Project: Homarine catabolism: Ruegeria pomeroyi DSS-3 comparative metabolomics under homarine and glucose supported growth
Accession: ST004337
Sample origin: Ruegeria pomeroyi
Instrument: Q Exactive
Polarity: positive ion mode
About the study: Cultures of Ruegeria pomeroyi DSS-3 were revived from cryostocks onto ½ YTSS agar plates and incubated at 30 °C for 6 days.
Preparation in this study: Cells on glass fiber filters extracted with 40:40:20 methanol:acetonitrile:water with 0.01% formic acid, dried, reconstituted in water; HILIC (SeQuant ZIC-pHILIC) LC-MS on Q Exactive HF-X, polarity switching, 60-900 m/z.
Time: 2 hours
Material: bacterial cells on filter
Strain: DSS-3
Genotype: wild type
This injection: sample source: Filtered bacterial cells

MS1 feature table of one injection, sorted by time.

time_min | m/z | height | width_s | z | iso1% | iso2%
24.32 | 154.0612 | 2.9e4 | 15 | - | - | -
24.32 | 304.2484 | 2.4e4 | 28 | - | - | -
24.32 | 152.1282 | 2.2e4 | 10 | - | - | -
24.34 | 222.0575 | 8.8e4 | 104 | - | - | -
24.34 | 96.9578 | 5.2e4 | 145 | - | - | -
24.34 | 101.0602 | 2.1e4 | 12 | - | - | -
24.34 | 230.0650 | 1.8e4 | 13 | - | - | -
24.35 | 94.5462 | 6.2e4 | 15 | - | - | -
24.35 | 123.0807 | 2.5e4 | 17 | - | - | -
24.37 | 240.9983 | 5.5e4 | 123 | - | - | -
24.37 | 153.0329 | 5.1e4 | 56 | - | - | -
24.37 | 287.0211 | 3.2e4 | 9 | - | - | -
24.37 | 61.0503 | 2.7e4 | 22 | - | - | -
24.37 | 150.0664 | 2.4e4 | 6 | - | - | -
24.37 | 212.9862 | 2.3e4 | 17 | - | - | -
24.37 | 127.0752 | 2.2e4 | 8 | - | - | -
24.37 | 270.0116 | 2.1e4 | 15 | - | - | -
24.37 | 181.1223 | 1.6e4 | 7 | - | - | -
24.38 | 159.0079 | 3.9e4 | 34 | - | - | -
24.38 | 167.1067 | 2.6e4 | 10 | - | - | -
24.38 | 226.1802 | 2.1e4 | 8 | - | - | -
24.40 | 284.9881 | 5.1e4 | 116 | - | - | -
24.40 | 159.0158 | 3.5e4 | 67 | - | - | -
24.40 | 136.0217 | 3.4e4 | 70 | - | - | -
24.40 | 110.0091 | 2.9e4 | 7 | - | - | -
24.40 | 151.1119 | 2.5e4 | 16 | - | - | -
24.40 | 127.0747 | 2.4e4 | 6 | - | - | -
24.41 | 132.9660 | 6.7e4 | 58 | - | - | -
24.41 | 212.9384 | 2.9e4 | 48 | - | - | -
24.41 | 139.0755 | 2.2e4 | 7 | - | - | -
24.41 | 184.0374 | 1.8e4 | 9 | - | - | -
24.41 | 244.1910 | 1.7e4 | 10 | - | - | -
24.43 | 95.0444 | 8.5e4 | 95 | - | - | -
24.43 | 86.0734 | 2.7e4 | 19 | - | - | -
24.43 | 122.0451 | 2.6e4 | 10 | - | - | -
24.43 | 207.0728 | 2.3e4 | 5 | - | - | -
24.43 | 247.9606 | 2.1e4 | 9 | - | - | -
24.43 | 143.1009 | 2.1e4 | 8 | - | - | -
24.43 | 158.1290 | 2.0e4 | 6 | - | - | -
24.43 | 60.0367 | 1.8e4 | 8 | - | - | -
24.43 | 92.0712 | 1.6e4 | 9 | - | - | -
24.45 | 123.0667 | 2.4e4 | 23 | - | - | -
24.45 | 236.9534 | 2.2e4 | 28 | - | - | -
24.46 | 111.0557 | 1.4e5 | 61 | - | - | -
24.46 | 125.9865 | 3.8e4 | 42 | - | - | -
24.46 | 200.0343 | 3.2e4 | 64 | - | - | -
24.46 | 97.0653 | 2.8e4 | 59 | - | - | -
24.46 | 160.0230 | 2.5e4 | 14 | - | - | -
24.46 | 227.2237 | 2.2e4 | 7 | - | - | -
24.46 | 169.0721 | 2.1e4 | 11 | - | - | -
24.46 | 70.0407 | 2.0e4 | 11 | - | - | -
24.46 | 259.0209 | 1.6e4 | 7 | - | - | -
24.48 | 198.0082 | 4.1e4 | 21 | - | - | -
24.48 | 243.0314 | 3.3e4 | 70 | - | - | -
24.48 | 199.1695 | 2.7e4 | 23 | - | - | -
24.48 | 232.9838 | 2.7e4 | 24 | - | - | -
24.48 | 140.1183 | 2.6e4 | 11 | - | - | -
24.48 | 127.0753 | 2.5e4 | 10 | - | - | -
24.48 | 108.0579 | 2.3e4 | 12 | - | - | -
24.48 | 108.0448 | 2.0e4 | 11 | - | - | -
24.48 | 188.1283 | 1.9e4 | 18 | - | - | -
24.49 | 169.0459 | 1.3e5 | 73 | - | - | -
24.49 | 414.9804 | 3.4e4 | 22 | - | - | -
24.49 | 311.9662 | 2.8e4 | 8 | - | - | -
24.49 | 157.1086 | 2.6e4 | 29 | - | - | -
24.49 | 174.1126 | 2.4e4 | 12 | - | - | -
24.49 | 97.0514 | 2.3e4 | 9 | - | - | -
24.49 | 198.1854 | 2.1e4 | 20 | - | - | -
24.49 | 122.5473 | 1.9e4 | 5 | - | - | -
24.51 | 171.0435 | 3.2e4 | 21 | - | - | -
24.51 | 120.0559 | 3.0e4 | 18 | - | - | -
24.51 | 137.0710 | 2.0e4 | 7 | - | - | -
24.53 | 216.0950 | 4.3e4 | 25 | - | - | -
24.53 | 174.0011 | 3.5e4 | 46 | - | - | -
24.53 | 157.0739 | 3.4e4 | 32 | - | - | -
24.53 | 215.0190 | 3.1e4 | 73 | - | - | -
24.53 | 158.1541 | 2.7e4 | 12 | - | - | -
24.53 | 178.0229 | 2.0e4 | 7 | - | - | -
24.54 | 60.0582 | 1.2e5 | 32 | - | - | -
24.54 | 190.9566 | 3.3e4 | 67 | - | - | -
24.54 | 165.0767 | 3.3e4 | 38 | - | - | -
24.54 | 134.9991 | 2.8e4 | 47 | - | - | -
24.54 | 216.0056 | 2.8e4 | 49 | - | - | -
24.54 | 113.0600 | 2.6e4 | 8 | - | - | -
24.54 | 102.0136 | 2.2e4 | 7 | - | - | -
24.56 | 86.0845 | 1.6e5 | 40 | - | - | -
24.56 | 105.0744 | 3.0e4 | 12 | - | - | -
24.56 | 224.0551 | 2.3e4 | 9 | - | - | -
24.56 | 271.0079 | 1.8e4 | 6 | - | - | -
24.56 | 223.0209 | 1.7e4 | 14 | - | - | -
24.57 | 97.0081 | 2.6e4 | 21 | - | - | -
24.57 | 102.1282 | 1.9e4 | 10 | - | - | -
24.59 | 177.0722 | 4.9e4 | 36 | - | - | -
24.59 | 61.0512 | 3.7e4 | 14 | - | - | -
24.59 | 187.0565 | 3.4e4 | 47 | - | - | -
24.59 | 89.0796 | 2.3e4 | 26 | - | - | -
24.59 | 109.0652 | 2.1e4 | 17 | - | - | -
24.59 | 112.1124 | 1.7e4 | 13 | - | - | -
24.59 | 111.0444 | 1.7e4 | 9 | - | - | -
24.59 | 164.1364 | 1.6e4 | 9 | - | - | -
24.60 | 179.0607 | 8.2e4 | 72 | - | - | -
24.60 | 165.0511 | 4.6e4 | 34 | - | - | -
24.60 | 143.9969 | 3.3e4 | 24 | - | - | -
24.60 | 225.2074 | 2.2e4 | 32 | - | - | -
24.62 | 92.0348 | 9.3e4 | 25 | - | - | -
24.62 | 162.9292 | 3.7e4 | 35 | - | - | -
24.62 | 227.2259 | 3.1e4 | 53 | - | - | -
24.62 | 98.0799 | 3.1e4 | 25 | - | - | -
24.62 | 237.0011 | 2.8e4 | 8 | - | - | -
24.62 | 91.0423 | 2.8e4 | 10 | - | - | -
24.62 | 132.1021 | 2.4e4 | 7 | - | - | -
24.62 | 287.0211 | 2.0e4 | 15 | - | - | -
24.62 | 110.0799 | 1.7e4 | 5 | - | - | -
24.64 | 76.0764 | 9.1e4 | 20 | - | - | -
24.64 | 104.0841 | 3.3e4 | 12 | - | - | -
24.64 | 60.0675 | 2.8e4 | 8 | - | - | -
24.64 | 183.0879 | 2.8e4 | 4 | - | - | -
24.64 | 201.0304 | 2.7e4 | 7 | - | - | -
24.64 | 74.0437 | 2.6e4 | 20 | - | - | -
24.64 | 195.0880 | 2.6e4 | 15 | - | - | -
24.64 | 127.0754 | 2.5e4 | 6 | - | - | -
24.65 | 165.0638 | 3.3e4 | 9 | - | - | -
24.65 | 202.0673 | 3.3e4 | 77 | - | - | -
24.65 | 201.0889 | 2.8e4 | 35 | - | - | -
24.65 | 261.9463 | 2.4e4 | 39 | - | - | -
24.65 | 123.0807 | 2.3e4 | 17 | - | - | -
24.65 | 143.1010 | 2.1e4 | 13 | - | - | -
24.65 | 96.0814 | 2.1e4 | 10 | - | - | -
24.65 | 185.0577 | 2.0e4 | 24 | - | - | -
24.65 | 115.0758 | 2.0e4 | 6 | - | - | -
24.65 | 112.0397 | 1.7e4 | 7 | - | - | -
24.67 | 143.0109 | 4.4e4 | 30 | - | - | -
24.67 | 207.0728 | 2.0e4 | 15 | - | - | -
24.68 | 102.0224 | 1.7e5 | 84 | - | - | -
24.68 | 112.0560 | 4.5e4 | 9 | - | - | -
24.68 | 160.0125 | 3.7e4 | 76 | - | - | -
24.68 | 185.0234 | 3.2e4 | 36 | - | - | -
24.68 | 156.9828 | 2.8e4 | 20 | - | - | -
24.68 | 129.0912 | 2.3e4 | 14 | - | - | -
24.68 | 149.0598 | 1.7e4 | 8 | - | - | -
24.70 | 128.0195 | 6.8e4 | 68 | - | - | -
24.70 | 161.0408 | 4.1e4 | 28 | - | - | -
24.70 | 238.0351 | 3.9e4 | 95 | - | - | -
24.70 | 158.1290 | 3.0e4 | 13 | - | - | -
24.70 | 123.0919 | 2.6e4 | 14 | - | - | -
24.70 | 222.9526 | 2.5e4 | 17 | - | - | -
24.70 | 183.0738 | 2.5e4 | 8 | - | - | -
24.70 | 142.9963 | 1.8e4 | 8 | - | - | -
24.70 | 142.0863 | 1.6e4 | 10 | - | - | -
24.71 | 111.0557 | 1.5e5 | 8 | - | - | -
24.71 | 158.0150 | 1.1e5 | 96 | - | - | -
24.71 | 137.0503 | 8.3e4 | 95 | - | - | -
24.71 | 119.0360 | 5.8e4 | 71 | - | - | -
24.71 | 83.5365 | 3.7e4 | 10 | - | - | -
24.71 | 127.0502 | 3.2e4 | 18 | - | - | -
24.71 | 98.9952 | 2.8e4 | 90 | - | - | -
24.71 | 227.0182 | 2.8e4 | 18 | - | - | -
24.71 | 143.0928 | 2.7e4 | 31 | - | - | -
24.73 | 259.1476 | 3.6e4 | 39 | - | - | -
24.73 | 169.0861 | 2.9e4 | 58 | - | - | -
24.73 | 161.0921 | 2.3e4 | 8 | - | - | -
24.73 | 144.0519 | 2.0e4 | 7 | - | - | -
24.74 | 86.0845 | 1.6e5 | 10 | - | - | -
24.74 | 143.0303 | 8.5e4 | 108 | - | - | -
24.74 | 140.9973 | 5.1e4 | 26 | - | - | -
24.74 | 101.0281 | 2.7e4 | 41 | - | - | -
24.74 | 125.0199 | 2.7e4 | 26 | - | - | -
24.74 | 224.0551 | 2.4e4 | 17 | - | - | -
24.74 | 114.5587 | 2.2e4 | 6 | - | - | -
24.74 | 101.1078 | 2.2e4 | 8 | - | - | -
24.74 | 178.0142 | 2.1e4 | 29 | - | - | -
24.74 | 174.1125 | 2.0e4 | 8 | - | - | -
24.74 | 145.0278 | 1.7e4 | 9 | - | - | -
24.76 | 120.0239 | 1.4e5 | 96 | - | - | -
24.76 | 220.9197 | 3.7e4 | 21 | - | - | -
24.78 | 396.9701 | 2.0e4 | 20 | - | - | -
24.78 | 121.0762 | 2.0e4 | 9 | - | - | -
24.78 | 198.1489 | 1.9e4 | 7 | - | - | -
24.79 | 241.1547 | 3.3e4 | 47 | - | - | -
24.79 | 122.0603 | 2.7e4 | 33 | - | - | -
24.79 | 178.0230 | 1.9e4 | 9 | - | - | -
24.81 | 173.9926 | 8.0e4 | 95 | - | - | -
24.81 | 172.0969 | 2.8e4 | 7 | - | - | -
24.81 | 61.0500 | 2.7e4 | 12 | - | - | -
24.81 | 287.0209 | 2.6e4 | 9 | - | - | -
24.81 | 148.0605 | 1.9e4 | 17 | - | - | -
24.81 | 152.1283 | 1.8e4 | 10 | - | - | -
24.82 | 82.5377 | 1.6e5 | 67 | - | - | -
24.82 | 99.5316 | 4.9e4 | 51 | - | - | -
24.82 | 154.9479 | 4.5e4 | 27 | - | - | -
24.82 | 83.0381 | 3.5e4 | 12 | - | - | -
24.82 | 304.2480 | 2.7e4 | 5 | - | - | -
24.82 | 158.0812 | 2.0e4 | 8 | - | - | -
24.82 | 105.0744 | 1.9e4 | 9 | - | - | -
24.84 | 161.0591 | 7.3e4 | 61 | - | - | -
24.84 | 120.0328 | 7.0e4 | 71 | - | - | -
24.84 | 223.9867 | 5.8e4 | 41 | - | - | -
24.85 | 94.5474 | 3.6e4 | 11 | - | - | -
24.85 | 184.0374 | 2.8e4 | 17 | - | - | -
24.85 | 122.0451 | 2.8e4 | 18 | - | - | -
